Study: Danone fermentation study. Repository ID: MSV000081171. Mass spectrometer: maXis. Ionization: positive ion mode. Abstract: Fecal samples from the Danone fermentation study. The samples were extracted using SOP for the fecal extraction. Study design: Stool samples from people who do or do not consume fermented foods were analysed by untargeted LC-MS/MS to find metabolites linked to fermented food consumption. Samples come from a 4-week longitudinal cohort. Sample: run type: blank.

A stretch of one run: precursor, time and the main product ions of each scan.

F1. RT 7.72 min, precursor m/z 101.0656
-----
[100.507 10]
[100.563 8]
[101.009 9]
[101.069 100]
[101.421 5]
-----

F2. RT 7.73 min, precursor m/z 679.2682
-----
[337.103 57]
[338.108 4]
[365.022 3]
[365.136 100]
[365.430 2]
[366.139 20]
[505.339 2]
[677.392 5]
[677.431 3]
[677.483 2]
-----

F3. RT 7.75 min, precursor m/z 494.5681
-----
[99.118 1]
[223.240 2]
[245.062 2]
[252.855 1]
[321.222 2]
[324.105 1]
[337.113 2]
[449.315 1]
[454.329 2]
[494.566 100]
-----

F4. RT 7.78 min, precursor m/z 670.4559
-----
[155.108 7]
[175.129 14]
[299.867 7]
[406.259 7]
[476.348 7]
[506.360 6]
[659.966 9]
[667.990 14]
[668.470 15]
[670.458 100]
-----

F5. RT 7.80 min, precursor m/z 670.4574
-----
[117.087 11]
[233.171 9]
[273.181 13]
[273.696 14]
[311.292 9]
[348.835 7]
[637.063 5]
[659.463 5]
[667.970 12]
[670.457 100]
-----

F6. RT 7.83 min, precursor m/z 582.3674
-----
[81.028 11]
[87.040 23]
[177.100 5]
[229.146 5]
[274.029 5]
[365.129 6]
[386.763 5]
[562.613 4]
[580.391 13]
[582.366 100]
-----

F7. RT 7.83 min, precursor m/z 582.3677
-----
[87.042 18]
[200.122 9]
[229.145 6]
[283.259 7]
[337.108 8]
[365.133 8]
[493.396 6]
[579.894 11]
[580.393 10]
[582.370 100]
-----

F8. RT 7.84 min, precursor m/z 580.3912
-----
[81.030 34]
[87.043 100]
[108.087 19]
[164.927 20]
[169.067 15]
[200.123 25]
[259.175 15]
[337.111 18]
[358.149 16]
[580.391 21]
-----

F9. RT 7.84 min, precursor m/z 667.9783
-----
[101.069 35]
[117.092 100]
[137.007 37]
[175.133 98]
[244.169 62]
[338.115 32]
[659.437 43]
[659.964 45]
[663.984 34]
[667.981 65]
-----

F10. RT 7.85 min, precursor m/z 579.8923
-----
[81.029 24]
[87.042 100]
[124.075 25]
[203.130 35]
[258.166 25]
[337.108 28]
[370.229 23]
[372.980 25]
[383.920 26]
[579.892 62]
-----

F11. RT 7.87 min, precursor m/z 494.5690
-----
[219.882 1]
[270.317 2]
[271.320 2]
[283.189 2]
[299.325 1]
[366.970 2]
[379.155 1]
[459.102 1]
[492.376 1]
[494.566 100]
-----

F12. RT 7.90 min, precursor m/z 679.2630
-----
[285.725 2]
[337.104 50]
[338.108 8]
[365.135 100]
[366.140 21]
[367.140 3]
[677.402 3]
[677.473 3]
-----
